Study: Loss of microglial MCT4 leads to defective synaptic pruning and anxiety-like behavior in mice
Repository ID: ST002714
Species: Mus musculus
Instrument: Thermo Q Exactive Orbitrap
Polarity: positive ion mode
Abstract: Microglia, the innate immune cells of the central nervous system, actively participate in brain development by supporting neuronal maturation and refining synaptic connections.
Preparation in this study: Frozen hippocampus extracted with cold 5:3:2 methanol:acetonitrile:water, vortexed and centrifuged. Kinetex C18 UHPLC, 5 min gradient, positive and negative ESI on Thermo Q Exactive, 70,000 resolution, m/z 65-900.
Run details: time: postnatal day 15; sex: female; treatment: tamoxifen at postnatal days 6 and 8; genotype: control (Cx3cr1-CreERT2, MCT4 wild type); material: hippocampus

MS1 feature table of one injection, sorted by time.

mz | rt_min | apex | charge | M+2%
114.961 | 1.23 | 4.7e4 | - | -
119.025 | 1.23 | 4.5e4 | - | -
150.014 | 1.23 | 4.2e4 | - | -
122.096 | 1.23 | 3.8e4 | - | -
167.982 | 1.23 | 3.8e4 | - | -
164.008 | 1.23 | 3.7e4 | - | -
139.112 | 1.23 | 3.6e4 | - | -
404.816 | 1.23 | 3.1e4 | - | -
211.132 | 1.23 | 3.0e4 | - | -
380.887 | 1.23 | 3.0e4 | - | -
173.078 | 1.23 | 2.9e4 | - | -
98.014 | 1.23 | 2.5e5 | - | -
155.013 | 1.23 | 5.8e4 | - | -
190.993 | 1.23 | 4.7e4 | - | -
326.920 | 1.23 | 4.7e4 | - | -
184.990 | 1.23 | 4.5e4 | - | -
174.999 | 1.23 | 2.8e4 | - | -
169.998 | 1.24 | 5.5e4 | - | -
113.036 | 1.24 | 4.9e4 | - | -
391.284 | 1.24 | 4.3e4 | - | -
132.066 | 1.24 | 3.3e4 | - | -
235.960 | 1.25 | 4.7e4 | - | -
274.915 | 1.25 | 4.0e4 | - | -
227.983 | 1.25 | 2.4e5 | - | -
85.076 | 1.25 | 1.3e5 | - | -
83.063 | 1.25 | 9.7e4 | - | -
183.986 | 1.25 | 8.9e4 | - | -
120.966 | 1.25 | 4.2e4 | - | -
241.998 | 1.25 | 3.9e4 | - | -
350.892 | 1.26 | 3.6e4 | - | -
115.964 | 1.27 | 2.2e5 | - | -
113.968 | 1.27 | 7.6e4 | - | -
159.966 | 1.27 | 6.6e4 | - | -
174.977 | 1.27 | 3.6e4 | - | -
132.987 | 1.27 | 4.0e4 | - | -
101.509 | 1.27 | 4.0e4 | - | -
112.520 | 1.27 | 3.6e4 | - | -
144.066 | 1.27 | 2.9e4 | - | -
222.929 | 1.27 | 2.7e4 | - | -
128.971 | 1.28 | 3.4e4 | - | -
